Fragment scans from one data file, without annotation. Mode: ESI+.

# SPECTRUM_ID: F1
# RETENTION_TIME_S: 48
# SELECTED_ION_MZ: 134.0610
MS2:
(97.0075, 10)
(125.0025, 12)
(134.0611, 100)

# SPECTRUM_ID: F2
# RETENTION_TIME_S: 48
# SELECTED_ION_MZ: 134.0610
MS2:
(97.0076, 12)
(125.0026, 15)
(134.0611, 100)

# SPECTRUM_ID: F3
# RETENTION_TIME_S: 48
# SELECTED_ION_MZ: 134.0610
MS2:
(97.0076, 13)
(125.0025, 16)
(134.0611, 100)

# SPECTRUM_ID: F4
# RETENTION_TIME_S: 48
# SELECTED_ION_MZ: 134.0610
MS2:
(97.0076, 16)
(125.0026, 19)
(134.0611, 100)

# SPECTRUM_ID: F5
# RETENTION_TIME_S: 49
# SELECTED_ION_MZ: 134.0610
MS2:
(89.0548, 2)
(116.0375, 5)
(116.0504, 2)
(134.0612, 100)

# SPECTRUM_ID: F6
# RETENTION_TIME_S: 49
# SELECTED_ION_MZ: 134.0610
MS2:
(116.0375, 5)
(125.0025, 5)
(134.0611, 100)

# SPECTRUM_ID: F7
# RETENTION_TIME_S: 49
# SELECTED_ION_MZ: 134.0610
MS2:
(89.0548, 9)
(116.0375, 25)
(116.0503, 7)
(134.0612, 100)

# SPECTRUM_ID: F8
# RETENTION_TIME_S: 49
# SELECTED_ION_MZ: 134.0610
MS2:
(89.0548, 10)
(97.0076, 12)
(116.0375, 26)
(134.0611, 100)

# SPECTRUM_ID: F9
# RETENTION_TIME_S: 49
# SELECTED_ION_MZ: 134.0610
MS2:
(97.0076, 14)
(116.0375, 26)
(134.0611, 100)

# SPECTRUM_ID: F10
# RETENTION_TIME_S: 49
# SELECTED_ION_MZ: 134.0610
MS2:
(97.0076, 18)
(116.0375, 27)
(134.0611, 100)

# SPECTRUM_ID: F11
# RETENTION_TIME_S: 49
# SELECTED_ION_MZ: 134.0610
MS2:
(97.0075, 21)
(116.0374, 27)
(134.0610, 100)

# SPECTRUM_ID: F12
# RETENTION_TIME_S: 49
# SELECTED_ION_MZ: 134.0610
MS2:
(97.0076, 25)
(116.0374, 27)
(134.0611, 100)
